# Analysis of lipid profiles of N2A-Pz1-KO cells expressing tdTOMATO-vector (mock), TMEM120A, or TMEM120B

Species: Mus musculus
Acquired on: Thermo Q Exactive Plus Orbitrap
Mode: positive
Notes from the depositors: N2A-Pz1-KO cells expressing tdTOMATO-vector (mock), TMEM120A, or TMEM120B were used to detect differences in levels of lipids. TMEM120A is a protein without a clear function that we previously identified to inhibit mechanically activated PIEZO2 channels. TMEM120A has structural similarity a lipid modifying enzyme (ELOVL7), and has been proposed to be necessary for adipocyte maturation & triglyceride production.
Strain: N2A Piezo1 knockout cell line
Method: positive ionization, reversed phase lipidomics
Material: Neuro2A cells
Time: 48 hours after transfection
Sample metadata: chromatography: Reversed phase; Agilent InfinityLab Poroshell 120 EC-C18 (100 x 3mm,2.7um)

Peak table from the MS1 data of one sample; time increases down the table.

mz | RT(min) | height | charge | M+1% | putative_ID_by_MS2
1450.1191 | 13.50 | 2.8e6 | 1 | 109 |
862.6151 | 13.50 | 2.1e6 | 1 | 63 |
836.5997 | 13.51 | 1.4e7 | 1 | 47 |
660.3071 | 13.51 | 6.7e6 | 1 | 30 |
1476.1345 | 13.51 | 3.3e6 | 1 | 92 |
784.5836 | 13.53 | 7.1e7 | 1 | 50 |
790.5370 | 13.53 | 8.0e6 | 1 | 49 |
677.3338 | 13.53 | 2.5e6 | 1 | 48 |
746.2849 | 13.54 | 3.1e6 | - | - |
740.5552 | 13.55 | 4.5e6 | 1 | 44 |
711.5658 | 13.55 | 2.1e6 | 1 | 43 |
718.5737 | 13.57 | 1.6e8 | 1 | 44 | PC O-32:1, C40H80NO7P [M+H]+
731.6053 | 13.57 | 2.7e7 | 1 | 45 | SM 36:1;O2, C41H83N2O6P [M+H]+
766.5365 | 13.57 | 2.3e7 | 1 | 49 | C43H77NO8P+
266.2837 | 13.57 | 1.1e7 | 1 | 22 | C18H36N+
854.2445 | 13.57 | 3.5e6 | 1 | 30 |
249.2572 | 13.57 | 2.1e6 | 1 | 23 |
832.2624 | 13.58 | 2.3e7 | 1 | 34 |
772.5834 | 13.58 | 2.1e7 | 1 | 48 | C43H82NO8P [M+H]+
849.2891 | 13.58 | 1.1e7 | 1 | 31 |
756.5505 | 13.58 | 7.0e6 | 1 | 42 |
268.2993 | 13.58 | 5.1e6 | 1 | 19 |
1468.1287 | 13.58 | 4.0e6 | 1 | 86 |
267.2677 | 13.58 | 3.5e6 | 1 | 23 |
1493.1325 | 13.58 | 2.8e6 | - | - |
734.5683 | 13.59 | 2.4e8 | 1 | 45 |
794.6253 | 13.59 | 7.6e7 | 1 | 45 |
834.5994 | 13.59 | 8.6e6 | 1 | 52 | PC 40:6, C48H84NO8P [M+H]+
818.5892 | 13.59 | 5.2e6 | 1 | 49 |
1452.1344 | 13.59 | 5.0e6 | 1 | 85 |
1502.1492 | 13.59 | 2.1e6 | 1 | 72 |
792.5887 | 13.61 | 5.9e6 | 1 | 53 |
816.6073 | 13.61 | 4.2e6 | 1 | 45 |
742.5376 | 13.62 | 5.7e6 | 1 | 48 |
1518.1440 | 13.62 | 3.8e6 | 1 | 96 |
676.5264 | 13.62 | 2.7e6 | 1 | 43 |
1468.9232 | 13.62 | 1.9e6 | 1 | 72 |
746.5950 | 13.63 | 5.2e6 | - | - |
734.9655 | 13.63 | 2.9e6 | 2 | 80 |
1513.1917 | 13.63 | 2.4e6 | 1 | 66 |
1494.1448 | 13.65 | 1.8e7 | 1 | 88 |
768.5883 | 13.65 | 1.7e7 | 1 | 47 | PC O-36:4, C44H82NO7P [M+H]+
1478.1501 | 13.65 | 8.6e6 | 1 | 93 |
1544.1593 | 13.65 | 4.8e6 | 1 | 73 |
706.5730 | 13.65 | 3.0e6 | 1 | 49 |
1528.1673 | 13.65 | 2.0e6 | 1 | 94 |
1504.1660 | 13.66 | 5.0e6 | 1 | 95 |
760.6127 | 13.66 | 3.6e6 | 1 | 73 |
1554.2044 | 13.66 | 3.3e6 | 1 | 135 |
1520.1606 | 13.68 | 4.9e7 | 1 | 92 |
820.6409 | 13.68 | 2.8e7 | 1 | 52 |
757.6211 | 13.68 | 4.3e6 | 1 | 52 | C43H86N2O6P+
771.5739 | 13.68 | 3.9e6 | 2 | 65 |
761.5508 | 13.68 | 3.1e6 | 1 | 23 |
760.5838 | 13.69 | 9.5e8 | 1 | 47 | C42H83NO8P+
744.5893 | 13.69 | 4.6e7 | 1 | 47 |
538.5188 | 13.69 | 1.7e7 | 1 | 41 | Cer 34:1;O2, C34H67NO3 [M+H]+
520.5081 | 13.69 | 3.8e6 | 1 | 47 |
844.6046 | 13.69 | 2.8e6 | - | - |
750.5434 | 13.70 | 3.5e6 | 1 | 42 |
798.5985 | 13.70 | 2.1e6 | - | - |
760.5554 | 13.72 | 5.7e6 | 1 | 44 |
822.6476 | 13.72 | 4.0e6 | - | - |
1194.8164 | 13.72 | 2.9e6 | - | - |
749.5888 | 13.72 | 2.5e6 | - | - |
1580.2187 | 13.72 | 2.1e6 | - | - |
820.3577 | 13.74 | 3.1e7 | 1 | 33 |
794.6042 | 13.74 | 1.1e7 | 1 | 50 | C46H84NO7P [M+H]+
861.7039 | 13.74 | 6.0e6 | 1 | 65 |
847.6886 | 13.74 | 4.1e6 | 1 | 38 |
760.3326 | 13.74 | 3.5e6 | - | - |
1542.5794 | 13.74 | 2.5e6 | - | - |
1530.1807 | 13.74 | 2.1e6 | - | - |
1546.1761 | 13.76 | 2.7e7 | 1 | 95 |
611.1832 | 13.76 | 1.9e6 | - | - |
760.3010 | 13.77 | 7.6e8 | 1 | 32 |
777.3267 | 13.77 | 3.7e8 | 1 | 32 |
732.5894 | 13.77 | 8.6e6 | 1 | 44 |
763.3097 | 13.77 | 4.8e6 | - | - |
822.6197 | 13.77 | 2.9e6 | - | - |
1478.1104 | 13.77 | 2.1e6 | 1 | 90 |
786.5989 | 13.78 | 4.0e8 | 1 | 50 | PC 36:2, C44H84NO8P [M+H]+
782.2819 | 13.78 | 4.6e7 | 1 | 31 |
1519.5942 | 13.78 | 2.1e7 | 1 | 60 |
887.7194 | 13.78 | 2.9e6 | 1 | 67 |
812.6056 | 13.78 | 2.8e6 | 1 | 27 |
702.5427 | 13.78 | 2.8e6 | 1 | 49 |
726.5425 | 13.79 | 7.0e6 | 1 | 49 |
748.5854 | 13.79 | 5.5e6 | - | - |
760.2650 | 13.79 | 5.2e6 | 1 | 27 |
610.1832 | 13.79 | 4.4e6 | - | - |
1570.1742 | 13.79 | 2.2e6 | 1 | 96 |
798.2553 | 13.79 | 1.9e6 | - | - |
1572.1911 | 13.81 | 9.4e6 | 1 | 94 |
846.6566 | 13.81 | 3.9e6 | 1 | 56 |
1504.1263 | 13.81 | 3.0e6 | - | - |
760.2548 | 13.81 | 2.5e6 | - | - |
762.3066 | 13.82 | 3.8e7 | - | - |
810.5994 | 13.83 | 2.6e7 | 1 | 52 | PC 38:4, C46H84NO8P [M+H]+
718.5375 | 13.83 | 2.5e7 | 1 | 45 |
760.2730 | 13.83 | 4.9e6 | 1 | 29 |
1480.1654 | 13.83 | 4.1e6 | 1 | 90 |
753.5615 | 13.83 | 3.0e6 | 1 | 24 |
805.3584 | 13.83 | 2.6e6 | 1 | 44 |
784.2889 | 13.83 | 2.6e6 | - | - |
932.2563 | 13.83 | 2.3e6 | - | - |
744.5533 | 13.85 | 3.5e7 | - | - |
770.6048 | 13.85 | 1.5e7 | - | - |
789.6082 | 13.85 | 1.2e7 | - | - |
742.5719 | 13.85 | 3.5e6 | 1 | 46 |
1505.1298 | 13.85 | 2.6e6 | - | - |
792.5521 | 13.86 | 1.8e7 | 1 | 51 |
1541.5763 | 13.86 | 3.6e6 | - | - |
836.6153 | 13.87 | 1.1e7 | 1 | 52 |
758.6053 | 13.87 | 4.0e6 | 1 | 58 |
720.5892 | 13.89 | 1.3e8 | 1 | 44 | PC O-32:0, C40H82NO7P [M+H]+
768.5525 | 13.89 | 4.0e7 | 1 | 52 |
774.5994 | 13.89 | 2.4e7 | 1 | 49 |
745.5568 | 13.89 | 1.7e7 | 1 | 25 |
771.6081 | 13.89 | 6.6e6 | - | - |
752.5612 | 13.89 | 5.5e6 | - | - |
788.3313 | 13.89 | 4.9e6 | 1 | 33 |
556.4931 | 13.89 | 2.0e6 | 1 | 31 |
1506.1816 | 13.90 | 7.7e6 | 1 | 98 |
1514.1487 | 13.91 | 2.2e6 | 1 | 78 |
1532.1972 | 13.93 | 7.6e6 | 1 | 95 |
1619.5876 | 13.93 | 6.5e6 | 1 | 64 |
1466.1867 | 13.93 | 4.4e6 | 1 | 76 |
746.6050 | 13.94 | 4.3e8 | 1 | 46 |
920.3514 | 13.94 | 1.2e7 | 1 | 39 |
537.5348 | 13.94 | 2.1e6 | - | - |
847.7251 | 13.95 | 2.0e6 | 1 | 65 |
812.6153 | 13.97 | 2.8e7 | 1 | 51 | C46H87NO8P+
882.2756 | 13.97 | 2.0e7 | 1 | 34 |
794.5684 | 13.97 | 1.3e7 | 1 | 53 | C45H81NO8P+
800.6148 | 13.97 | 1.0e7 | 1 | 62 | C45H86NO8P [M+H]+
1492.2024 | 13.97 | 9.2e6 | 1 | 99 |
1719.5813 | 13.97 | 5.1e6 | 1 | 75 |
728.5585 | 13.97 | 4.3e6 | 1 | 50 |
1558.2127 | 13.97 | 2.5e6 | 1 | 80 |
860.2938 | 13.98 | 2.8e8 | 1 | 34 |
877.3204 | 13.98 | 1.6e8 | 1 | 35 |
759.6365 | 13.98 | 1.1e7 | 1 | 56 | SM 38:1;O2, C43H87N2O6P [M+H]+
525.5348 | 13.99 | 1.5e7 | 1 | 42 |
1518.2179 | 14.01 | 3.6e6 | 1 | 111 |
820.6202 | 14.01 | 2.6e6 | 1 | 71 |
762.6000 | 14.02 | 6.1e7 | 1 | 47 | PC 34:0, C42H84NO8P [M+H]+
772.6203 | 14.03 | 1.2e8 | 1 | 49 | PC O-36:2, C44H86NO7P [M+H]+
822.6567 | 14.03 | 2.1e7 | 1 | 47 |
704.5580 | 14.03 | 2.0e7 | 1 | 43 |
1508.1929 | 14.03 | 4.7e6 | 1 | 78 |
846.6208 | 14.03 | 3.3e6 | 1 | 70 |
796.5748 | 14.03 | 2.4e6 | - | - |
889.7355 | 14.03 | 2.0e6 | - | - |
1534.2125 | 14.05 | 1.2e7 | 1 | 98 |
734.6049 | 14.05 | 3.9e6 | 1 | 46 |
1574.2071 | 14.05 | 2.9e6 | 1 | 88 |
268.2994 | 14.06 | 1.4e7 | 1 | 22 | C18H38N+
796.6199 | 14.06 | 1.1e7 | 1 | 49 |
838.6315 | 14.06 | 5.2e6 | - | - |
269.2834 | 14.06 | 4.9e6 | 1 | 23 |
788.6151 | 14.07 | 5.2e8 | 1 | 49 | PC 36:1, C44H86NO8P [M+H]+
785.6521 | 14.07 | 8.3e6 | 1 | 50 | SM 40:2;O2, C45H89N2O6P [M+H]+
848.6726 | 14.07 | 7.8e6 | 1 | 46 |
1560.2297 | 14.07 | 5.8e6 | 1 | 104 |
778.5736 | 14.07 | 3.0e6 | - | - |
1549.1937 | 14.07 | 2.5e6 | 1 | 147 |
311.3303 | 14.07 | 2.4e6 | 1 | 30 |
706.5639 | 14.07 | 2.1e6 | 1 | 24 |
736.5424 | 14.09 | 2.4e6 | 1 | 52 |
663.4528 | 14.10 | 1.1e8 | 1 | 47 |
764.5732 | 14.10 | 6.3e7 | 1 | 52 |
750.5576 | 14.10 | 3.9e7 | 1 | 51 |
680.4793 | 14.10 | 2.7e7 | 1 | 46 |
770.5690 | 14.10 | 1.5e7 | 1 | 49 |
1576.2230 | 14.10 | 1.3e7 | 1 | 99 |
839.6344 | 14.10 | 3.3e6 | 1 | 37 |
685.4346 | 14.10 | 3.2e6 | 1 | 49 |
566.5502 | 14.11 | 4.0e6 | 1 | 35 |
961.2908 | 14.13 | 1.8e7 | 1 | 19 |
558.5087 | 14.13 | 1.1e7 | - | - | DG 30:0, C33H64O5 [M+NH4]+
811.6674 | 14.13 | 7.3e6 | - | - | C47H92N2O6P+
1602.2389 | 14.14 | 5.2e6 | 1 | 102 |
708.5108 | 14.14 | 3.2e6 | - | - |
1534.1738 | 14.14 | 2.5e6 | 1 | 81 |
523.4717 | 14.14 | 2.0e6 | 1 | 43 |
730.5739 | 14.15 | 1.1e7 | 1 | 44 |
817.6400 | 14.15 | 3.3e6 | 1 | 19 |
822.6359 | 14.15 | 2.9e6 | 1 | 56 |
960.2875 | 14.17 | 4.8e7 | - | - |
977.3143 | 14.17 | 3.1e7 | 1 | 34 |
760.6204 | 14.17 | 1.1e7 | 1 | 50 |
559.5122 | 14.17 | 3.8e6 | 1 | 19 |
754.5737 | 14.18 | 1.2e7 | 1 | 46 |
780.5898 | 14.18 | 3.3e6 | - | - |
776.6160 | 14.18 | 2.2e6 | 1 | 39 |
814.6307 | 14.19 | 1.2e8 | 1 | 51 | PC 38:2, C46H88NO8P [M+H]+
746.5695 | 14.19 | 5.7e7 | 1 | 46 |
1020.3454 | 14.19 | 2.8e6 | 1 | 39 |
812.6705 | 14.20 | 4.4e6 | - | - |
982.2696 | 14.20 | 4.1e6 | 1 | 39 |
1537.2313 | 14.22 | 3.0e6 | 1 | 56 |
584.5243 | 14.23 | 1.6e7 | 1 | 40 | DG 32:1, C35H66O5 [M+NH4]+
796.5841 | 14.23 | 7.7e6 | 1 | 52 | C45H83NO8P+
798.6364 | 14.24 | 8.4e6 | 1 | 51 | PC O-38:3, C46H88NO7P [M+H]+
802.6308 | 14.24 | 8.2e6 | - | - | C45H89NO8P+
786.6362 | 14.26 | 2.5e6 | 1 | 57 |
748.6205 | 14.27 | 1.1e8 | 1 | 47 | PC O-34:0, C42H86NO7P [M+H]+
772.5851 | 14.27 | 1.3e7 | 1 | 44 | C43H83NO8P+
840.6467 | 14.27 | 8.0e6 | 1 | 50 |
1060.2813 | 14.28 | 6.4e6 | 1 | 42 |
874.6521 | 14.28 | 4.8e6 | 1 | 54 |
1562.2442 | 14.28 | 4.6e6 | 1 | 95 |
803.6342 | 14.28 | 4.2e6 | - | - |
799.6671 | 14.28 | 3.5e6 | - | - |
634.5399 | 14.28 | 2.0e6 | 1 | 51 |
1588.2596 | 14.28 | 1.9e6 | 1 | 105 |
1077.3080 | 14.30 | 4.2e6 | 1 | 41 |
1522.2489 | 14.30 | 3.5e6 | 1 | 87 |
706.5744 | 14.30 | 2.6e6 | - | - |
774.6362 | 14.31 | 2.3e8 | 1 | 49 | PC O-36:1, C44H88NO7P [M+H]+
828.6462 | 14.31 | 2.9e6 | 1 | 60 |
565.5662 | 14.31 | 2.2e6 | 1 | 39 |
610.5398 | 14.32 | 1.3e7 | 1 | 41 |
756.5900 | 14.35 | 5.8e6 | 1 | 53 |
1548.2661 | 14.35 | 4.0e6 | 1 | 88 |
732.5895 | 14.38 | 3.0e7 | 1 | 47 |
787.6676 | 14.38 | 2.3e7 | 1 | 53 |
605.5839 | 14.38 | 9.8e6 | 1 | 36 |
798.6006 | 14.38 | 2.6e6 | - | - |
813.6834 | 14.39 | 4.5e7 | 1 | 54 | SM 42:2;O2, C47H93N2O6P [M+H]+
790.6306 | 14.39 | 1.0e7 | 1 | 55 |
782.6051 | 14.39 | 2.2e6 | 1 | 54 |
800.6518 | 14.40 | 2.2e7 | 1 | 53 | PC O-38:2, C46H90NO7P [M+H]+
660.5555 | 14.40 | 5.1e6 | 1 | 46 | DG 38:5, C41H70O5 [M+NH4]+
1590.2755 | 14.40 | 2.8e6 | 1 | 80 |
850.6884 | 14.40 | 2.7e6 | - | - |
784.6652 | 14.40 | 2.2e6 | 1 | 60 |
810.6810 | 14.40 | 2.2e6 | - | - |
816.6464 | 14.43 | 7.9e7 | 1 | 50 | C46H90NO8P [M+H]+
762.6370 | 14.43 | 2.1e6 | 1 | 45 |
819.6560 | 14.46 | 2.0e6 | 1 | 22 |
646.5976 | 14.47 | 5.5e6 | - | - |
636.5557 | 14.47 | 5.4e6 | 1 | 42 | DG 36:3, C39H70O5 [M+NH4]+
842.6622 | 14.49 | 3.2e7 | 1 | 56 | C48H92NO8P [M+H]+
758.6055 | 14.49 | 6.8e6 | 1 | 51 | C43H85NO7P+
594.5816 | 14.49 | 5.0e6 | 1 | 42 |
789.6554 | 14.49 | 2.0e6 | 1 | 33 |
586.5401 | 14.50 | 3.1e7 | 1 | 41 | DG 32:0, C35H68O5 [M+NH4]+
774.6015 | 14.50 | 5.5e6 | 1 | 50 |
591.4955 | 14.50 | 2.0e6 | 1 | 39 |
527.5032 | 14.51 | 5.5e6 | 1 | 38 |
551.5032 | 14.51 | 4.8e6 | 1 | 45 |
509.4926 | 14.51 | 2.4e6 | 1 | 37 |
647.6010 | 14.51 | 2.2e6 | - | - |
788.6518 | 14.52 | 3.8e6 | - | - |
801.6836 | 14.54 | 5.2e6 | 1 | 55 |
646.6127 | 14.54 | 4.9e6 | - | - |
313.2733 | 14.54 | 3.9e6 | 1 | 24 |
620.5970 | 14.54 | 3.8e6 | 1 | 48 |
672.6131 | 14.54 | 2.8e6 | 1 | 44 |
612.5557 | 14.55 | 6.1e7 | 1 | 43 | DG 34:1, C37H70O5 [M+NH4]+
544.5297 | 14.55 | 4.1e6 | 1 | 41 |
800.6164 | 14.55 | 3.4e6 | 1 | 53 |
553.5187 | 14.57 | 3.1e6 | 1 | 39 |
577.5189 | 14.58 | 5.3e6 | 1 | 39 | C37H69O4+
868.6782 | 14.58 | 4.1e6 | 1 | 57 | C50H94NO8P [M+H]+
617.5109 | 14.58 | 3.7e6 | 1 | 46 |
339.2891 | 14.58 | 2.8e6 | 1 | 24 |
647.6161 | 14.58 | 2.3e6 | 1 | 15 |
830.6624 | 14.59 | 2.3e6 | 1 | 53 |
777.6557 | 14.61 | 1.2e7 | 1 | 27 |
570.5454 | 14.61 | 4.2e6 | 1 | 44 |
638.5713 | 14.63 | 4.4e7 | 1 | 44 | DG 36:2, C39H72O5 [M+NH4]+
802.6677 | 14.63 | 4.1e7 | 1 | 52 | PC O-38:1, C46H92NO7P [M+H]+
662.5712 | 14.63 | 2.5e7 | 1 | 48 | DG 38:4, C41H72O5 [M+NH4]+
812.6967 | 14.63 | 5.9e6 | 1 | 45 | HexCer 42:1;O2, C48H93NO8 [M+H]+
603.5336 | 14.63 | 2.4e6 | 1 | 45 |
508.5449 | 14.65 | 2.8e6 | 1 | 37 |
643.5266 | 14.65 | 2.6e6 | 1 | 48 |
815.6991 | 14.67 | 3.8e7 | 1 | 54 | SM 42:1;O2, C47H95N2O6P [M+H]+
760.6207 | 14.67 | 1.3e7 | 1 | 50 | C43H87NO7P+
537.5715 | 14.69 | 8.1e6 | 1 | 35 |
828.6832 | 14.69 | 5.3e6 | 1 | 57 | PC O-40:2, C48H94NO7P [M+H]+
688.5869 | 14.69 | 2.3e6 | 1 | 50 |
626.5713 | 14.69 | 2.1e6 | 1 | 43 |
818.6628 | 14.71 | 7.1e6 | 1 | 56 | PC 38:0, C46H92NO8P [M+H]+
786.6367 | 14.71 | 2.6e6 | 1 | 48 |
638.6916 | 14.73 | 2.0e6 | 1 | 54 |
844.6780 | 14.74 | 3.4e7 | 1 | 55 | C48H94NO8P [M+H]+
548.5035 | 14.74 | 2.4e7 | 1 | 40 |
622.6128 | 14.74 | 9.9e6 | 1 | 44 | Cer 40:1;O2, C40H79NO3 [M+H]+
576.5346 | 14.74 | 1.9e6 | 1 | 34 |
870.6936 | 14.77 | 2.0e7 | 1 | 57 | C50H96NO8P [M+H]+
674.6287 | 14.77 | 7.2e6 | 1 | 46 |
802.6325 | 14.77 | 3.4e6 | 1 | 53 | C45H89NO8P+
679.5840 | 14.77 | 2.1e6 | 1 | 45 |
664.5870 | 14.80 | 1.5e7 | 1 | 46 |
630.6176 | 14.80 | 3.0e6 | 1 | 46 |
614.5714 | 14.81 | 2.6e7 | 1 | 42 | DG 34:0, C37H72O5 [M+NH4]+
648.6283 | 14.81 | 2.1e7 | 1 | 46 | Cer 42:2;O2, C42H81NO3 [M+H]+
555.5344 | 14.81 | 2.0e7 | 1 | 39 |
537.5239 | 14.81 | 7.4e6 | 1 | 40 |
579.5345 | 14.81 | 3.7e6 | 1 | 38 |
341.3047 | 14.81 | 2.3e6 | 1 | 26 |
852.6470 | 14.82 | 2.7e6 | 1 | 51 |
529.4614 | 14.84 | 2.0e6 | 1 | 42 |
690.6025 | 14.84 | 1.9e6 | 1 | 54 |
640.5870 | 14.86 | 4.7e7 | 1 | 44 | DG 36:1, C39H74O5 [M+NH4]+
572.5609 | 14.86 | 1.8e7 | 1 | 37 |
581.5500 | 14.86 | 1.0e7 | 1 | 43 |
605.5502 | 14.86 | 3.7e6 | 1 | 43 |
563.5395 | 14.86 | 3.3e6 | 1 | 42 |
1419.0048 | 14.86 | 2.4e6 | 1 | 82 |
645.5423 | 14.86 | 2.2e6 | 1 | 48 |
636.6286 | 14.86 | 2.1e6 | 1 | 48 |
997.6253 | 14.88 | 6.5e6 | 1 | 54 |
598.5765 | 14.91 | 1.8e7 | 1 | 43 |
788.6522 | 14.91 | 3.7e6 | 1 | 43 | C45H91NO7P+
896.7100 | 14.91 | 2.2e6 | 1 | 56 |
666.6026 | 14.92 | 1.8e7 | 1 | 47 |
830.6989 | 14.92 | 1.2e7 | 1 | 52 | PC O-40:1, C48H96NO7P [M+H]+
804.6836 | 14.92 | 1.0e7 | 1 | 49 | PC O-38:0, C46H94NO7P [M+H]+
536.5762 | 14.92 | 6.3e6 | 1 | 37 |
1445.0205 | 14.92 | 2.1e6 | - | - |
624.5921 | 14.93 | 4.9e6 | - | - |
856.7147 | 14.96 | 2.0e6 | 1 | 53 |
1446.0241 | 14.96 | 1.9e6 | - | - |
565.6026 | 14.99 | 3.6e7 | 1 | 40 |
666.7227 | 14.99 | 1.2e7 | 1 | 43 |
652.7071 | 14.99 | 9.2e6 | 1 | 42 |
625.5955 | 14.99 | 2.2e6 | 1 | 15 |
872.7093 | 15.00 | 3.7e7 | 1 | 55 | C50H98NO8P [M+H]+
650.6440 | 15.00 | 2.1e7 | 1 | 47 | Cer 42:1;O2, C42H83NO3 [M+H]+
846.6939 | 15.00 | 1.1e7 | 1 | 55 | PC 40:0, C48H96NO8P [M+H]+
560.5763 | 15.00 | 5.2e6 | 1 | 42 |
632.6333 | 15.00 | 3.2e6 | 1 | 49 |
830.6639 | 15.00 | 3.1e6 | 1 | 48 | C47H93NO8P+
630.6027 | 15.03 | 5.4e6 | 1 | 39 |
642.6029 | 15.07 | 8.0e6 | 1 | 46 | DG 36:0, C39H76O5 [M+NH4]+
898.7250 | 15.07 | 7.5e6 | 1 | 62 | PC 44:2, C52H100NO8P [M+H]+
604.5293 | 15.07 | 5.9e6 | 1 | 43 |
656.6182 | 15.07 | 2.2e6 | 1 | 48 |
583.5656 | 15.08 | 1.9e7 | 1 | 41 |
1447.0351 | 15.08 | 2.6e6 | 1 | 77 |
565.5552 | 15.10 | 7.0e6 | 1 | 41 |
600.5922 | 15.11 | 1.8e7 | 1 | 41 |
668.6182 | 15.14 | 8.8e6 | 1 | 45 |
609.5812 | 15.14 | 5.7e6 | 1 | 43 |
591.5706 | 15.14 | 1.9e6 | 1 | 45 |
626.6078 | 15.15 | 1.2e7 | 1 | 44 |
579.6184 | 15.15 | 4.5e6 | 1 | 44 |
694.6338 | 15.15 | 3.7e6 | 1 | 46 |
832.7152 | 15.17 | 4.1e6 | 1 | 49 | PC O-40:0, C48H98NO7P [M+H]+
858.7305 | 15.18 | 3.1e6 | 1 | 51 | PC O-42:1, C50H100NO7P [M+H]+
680.7385 | 15.18 | 2.3e6 | 1 | 47 |
652.6234 | 15.19 | 1.9e6 | 1 | 42 |
647.4583 | 15.23 | 7.3e6 | 1 | 48 |
338.3412 | 15.23 | 2.5e6 | - | - |
588.6075 | 15.25 | 3.7e6 | 1 | 44 |
875.7290 | 15.25 | 2.8e6 | 1 | 30 |
754.6490 | 15.26 | 4.2e6 | 1 | 57 |
900.7407 | 15.28 | 1.1e7 | 1 | 57 | C52H102NO8P [M+H]+
659.6373 | 15.28 | 4.1e6 | 1 | 24 |
658.6339 | 15.32 | 8.9e6 | - | - |
670.6339 | 15.32 | 4.8e6 | 1 | 46 | DG 38:0, C41H80O5 [M+NH4]+
369.3512 | 15.32 | 3.9e6 | 1 | 31 | C27H45+
926.7565 | 15.32 | 3.5e6 | 1 | 58 | C54H105NO8P+
696.6494 | 15.33 | 6.7e6 | 1 | 51 |
611.5970 | 15.33 | 6.1e6 | 1 | 43 |
593.5864 | 15.35 | 2.3e6 | 1 | 41 |
628.6236 | 15.36 | 7.0e6 | 1 | 44 |
637.6127 | 15.36 | 2.4e6 | 1 | 45 |
654.6391 | 15.39 | 5.0e6 | 1 | 46 |
722.6652 | 15.40 | 2.6e6 | 1 | 49 | C45H88NO5+
852.7282 | 15.46 | 2.2e6 | 1 | 55 |
928.7722 | 15.52 | 4.4e6 | 1 | 60 | C54H107NO8P+
954.7877 | 15.54 | 2.4e6 | 1 | 66 | C56H109NO8P+
698.6651 | 15.56 | 7.2e6 | 1 | 50 | DG 40:0, C43H84O5 [M+NH4]+
686.6652 | 15.56 | 3.9e6 | 1 | 48 |
724.6807 | 15.57 | 5.5e6 | 1 | 50 | DG 42:1, C45H86O5 [M+NH4]+
639.6282 | 15.57 | 2.7e6 | 1 | 46 |
656.6547 | 15.63 | 3.3e6 | 1 | 44 |
682.6703 | 15.63 | 2.2e6 | 1 | 48 |
795.6280 | 15.66 | 2.9e6 | 1 | 61 |
812.6546 | 15.67 | 2.9e7 | 1 | 61 |
817.6095 | 15.67 | 2.8e6 | 1 | 62 |
840.6855 | 15.67 | 2.4e6 | 1 | 65 |
598.5765 | 15.67 | 2.0e6 | 1 | 39 |
882.7328 | 15.67 | 2.0e6 | 1 | 65 |
956.8034 | 15.80 | 3.0e6 | 1 | 63 |
740.6756 | 15.80 | 2.8e6 | 1 | 50 |
982.8189 | 15.81 | 2.9e6 | 1 | 67 | C58H113NO8P+
877.7823 | 15.81 | 2.3e6 | 1 | 62 |
726.6965 | 15.83 | 3.1e6 | 1 | 55 | DG 42:0, C45H88O5 [M+NH4]+
752.7120 | 15.84 | 2.1e6 | 1 | 51 | DG 44:1, C47H90O5 [M+NH4]+
766.6912 | 15.85 | 3.6e6 | 1 | 53 |
792.7068 | 15.92 | 2.3e6 | 1 | 54 |
561.5212 | 15.92 | 2.0e6 | 1 | 37 |
556.5661 | 15.94 | 2.0e7 | 1 | 40 |
